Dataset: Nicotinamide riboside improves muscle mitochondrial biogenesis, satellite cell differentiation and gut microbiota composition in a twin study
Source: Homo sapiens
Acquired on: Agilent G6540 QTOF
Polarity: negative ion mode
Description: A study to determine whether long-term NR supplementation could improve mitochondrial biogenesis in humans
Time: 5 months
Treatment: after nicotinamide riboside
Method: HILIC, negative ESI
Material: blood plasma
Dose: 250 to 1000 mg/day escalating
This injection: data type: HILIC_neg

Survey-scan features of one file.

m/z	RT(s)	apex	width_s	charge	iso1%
721.007	250	8.7e2	10	-	-
747.003	250	8.7e2	37	-	-
897.012	250	8.5e2	9	-	-
424.992	250	8.4e2	2	-	-
643.003	250	1.1e3	15	-	-
697.001	250	1.1e3	50	-	-
669.006	250	1.1e3	9	-	-
605.000	250	1.0e3	34	-	-
695.000	250	1.0e3	52	-	-
544.994	250	9.7e2	26	-	-
859.005	250	9.3e2	16	-	-
304.986	250	9.0e2	5	-	-
743.005	250	8.8e2	15	-	-
699.000	250	8.6e2	36	-	-
651.004	250	8.6e2	10	-	-
771.005	250	8.5e2	55	-	-
505.001	251	1.1e3	7	-	-
417.000	251	1.1e3	20	-	-
448.997	251	1.0e3	22	-	-
598.998	251	1.0e3	11	-	-
372.999	251	9.8e2	5	-	-
641.001	251	9.7e2	23	-	-
790.999	251	9.6e2	10	-	-
841.006	251	8.4e2	53	-	-
739.001	251	8.1e2	7	-	-
406.995	252	1.2e3	49	-	-
572.999	252	1.2e3	21	-	-
496.997	252	1.1e3	27	-	-
516.998	252	1.0e3	10	-	-
514.999	252	1.0e3	24	-	-
577.003	252	1.0e3	13	-	-
348.991	252	1.0e3	12	-	-
645.007	252	1.0e3	6	-	-
549.003	252	1.0e3	7	-	-
531.000	252	9.6e2	11	-	-
763.004	252	9.4e2	20	-	-
679.004	252	9.1e2	7	-	-
693.000	252	8.7e2	17	-	-
701.001	252	1.1e3	21	-	-
203.083	252	1.1e3	4	-	-
550.998	252	1.0e3	28	-	-
420.996	252	9.9e2	23	-	-
259.003	252	9.7e2	3	-	-
362.993	252	9.1e2	4	-	-
414.996	252	9.1e2	12	-	-
981.002	252	8.9e2	15	-	-
775.004	252	8.9e2	61	-	-
652.999	252	8.8e2	18	1	52
827.010	252	8.0e2	18	-	-
344.991	253	1.1e3	9	-	-
318.991	253	1.1e3	7	-	-
524.993	253	1.0e3	8	-	-
548.997	253	1.0e3	27	-	-
476.996	253	9.8e2	7	-	-
481.002	253	9.3e2	8	-	-
461.001	253	8.0e2	6	-	-
466.993	253	1.1e3	18	-	-
751.003	253	1.0e3	8	-	-
379.000	253	9.6e2	25	-	-
274.994	253	9.4e2	4	-	-
130.993	253	8.7e2	59	-	-
493.001	253	8.2e2	6	-	-
288.993	253	7.9e2	20	-	-
322.993	254	1.2e3	31	-	-
564.998	254	1.2e3	31	-	-
622.999	254	1.1e3	57	-	-
546.998	254	1.1e3	48	-	-
412.994	254	1.1e3	20	-	-
815.003	254	9.7e2	16	-	-
304.991	254	9.6e2	3	-	-
627.005	254	9.3e2	4	-	-
682.999	254	9.0e2	3	-	-
635.000	254	8.4e2	29	-	-
869.009	254	8.4e2	15	-	-
382.999	254	8.2e2	7	-	-
443.000	254	7.9e2	3	-	-
368.990	255	1.1e3	24	-	-
394.982	255	1.0e3	8	-	-
348.997	255	9.1e2	5	-	-
762.996	255	8.9e2	8	-	-
574.999	255	8.8e2	15	-	-
280.986	255	8.7e2	4	-	-
705.008	255	8.6e2	10	-	-
594.987	255	8.2e2	6	-	-
396.996	256	1.0e3	17	-	-
320.997	256	9.8e2	24	-	-
953.006	256	9.8e2	12	-	-
476.987	256	8.8e2	4	-	-
640.992	256	8.6e2	8	-	-
306.997	256	8.5e2	7	-	-
721.006	256	8.4e2	15	-	-
324.990	256	8.4e2	4	-	-
410.993	256	8.1e2	15	-	-
733.003	257	1.1e3	22	-	-
510.993	257	8.3e2	4	-	-
787.005	257	8.2e2	29	-	-
394.992	257	1.2e3	13	-	-
608.999	257	1.0e3	29	-	-
346.994	257	9.5e2	17	-	-
436.992	257	9.2e2	6	-	-
588.995	257	9.0e2	7	-	-
582.997	257	9.0e2	8	-	-
613.001	257	8.8e2	20	-	-
448.999	257	8.5e2	6	-	-
494.993	258	1.0e3	13	-	-
392.991	258	1.1e3	10	-	-
334.994	258	8.9e2	5	-	-
404.998	258	8.3e2	12	-	-
382.996	259	1.2e3	17	-	-
969.004	259	1.1e3	18	-	-
352.991	259	8.6e2	15	-	-
502.989	259	8.1e2	4	-	-
292.987	260	9.3e2	46	-	-
520.997	260	8.2e2	18	-	-
444.991	260	1.0e3	6	-	-
250.995	260	8.4e2	9	-	-
722.997	260	8.1e2	4	-	-
594.999	260	8.0e2	11	-	-
593.004	260	8.0e2	5	-	-
504.996	261	1.2e3	13	-	-
707.003	261	1.0e3	17	-	-
538.996	261	1.0e3	47	-	-
280.991	261	9.6e2	3	-	-
487.000	261	9.6e2	14	-	-
506.991	261	9.1e2	10	-	-
306.989	261	8.8e2	4	-	-
556.995	261	8.8e2	15	-	-
512.996	261	8.8e2	8	-	-
625.000	261	8.7e2	9	-	-
713.002	261	9.2e2	32	-	-
348.998	262	9.7e2	5	-	-
532.995	262	9.2e2	12	-	-
446.997	262	9.0e2	6	-	-
410.998	262	8.9e2	5	-	-
256.987	262	8.9e2	14	-	-
334.990	262	8.4e2	7	-	-
304.990	262	8.2e2	5	-	-
274.995	263	9.5e2	7	-	-
332.998	263	9.1e2	23	-	-
464.994	263	8.9e2	7	-	-
500.995	263	9.5e2	17	-	-
678.998	263	9.3e2	26	-	-
691.006	263	9.3e2	29	-	-
516.993	263	8.3e2	6	-	-
644.997	264	1.2e3	28	-	-
250.992	264	9.1e2	43	-	-
618.997	264	9.1e2	22	-	-
480.996	264	8.7e2	18	-	-
793.006	264	8.5e2	12	-	-
398.998	264	8.3e2	10	-	-
458.992	265	1.0e3	19	-	-
732.995	265	1.0e3	9	-	-
687.005	265	9.3e2	26	-	-
616.994	265	9.2e2	20	-	-
751.007	265	9.2e2	12	-	-
670.999	265	8.8e2	19	-	-
298.995	265	8.5e2	61	-	-
442.994	265	8.5e2	12	-	-
300.992	265	1.3e3	20	-	-
384.993	265	1.2e3	39	-	-
408.997	265	1.2e3	13	-	-
669.000	265	1.0e3	16	-	-
362.991	265	1.0e3	13	-	-
664.999	265	9.7e2	14	-	-
285.000	265	9.5e2	5	-	-
390.997	265	9.4e2	14	-	-
597.004	265	9.1e2	5	-	-
730.999	265	9.1e2	4	-	-
552.997	265	8.8e2	11	-	-
771.008	265	8.5e2	10	-	-
444.981	265	8.3e2	6	-	-
845.004	265	8.0e2	18	-	-
701.009	265	7.9e2	10	-	-
688.995	266	1.2e3	8	-	-
526.999	266	1.0e3	13	-	-
424.992	266	1.0e3	13	-	-
547.002	266	9.8e2	10	-	-
533.005	266	9.6e2	6	-	-
735.001	266	9.6e2	24	-	-
280.989	266	9.5e2	9	-	-
517.000	266	9.2e2	9	-	-
875.003	266	9.0e2	6	-	-
571.001	266	9.0e2	28	-	-
296.995	266	8.9e2	24	-	-
619.006	266	8.7e2	10	-	-
448.998	266	8.5e2	4	-	-
867.004	266	8.3e2	19	-	-
259.001	266	8.3e2	17	-	-
520.987	266	8.2e2	6	-	-
316.987	266	8.0e2	6	-	-
628.998	266	8.0e2	12	-	-
641.002	266	7.9e2	14	-	-
180.989	266	1.1e3	43	-	-
344.987	266	1.1e3	9	-	-
488.992	266	1.1e3	8	-	-
661.001	266	1.0e3	18	-	-
318.991	266	9.5e2	9	-	-
529.003	266	9.3e2	7	-	-
598.998	266	9.2e2	10	-	-
554.999	266	8.6e2	13	-	-
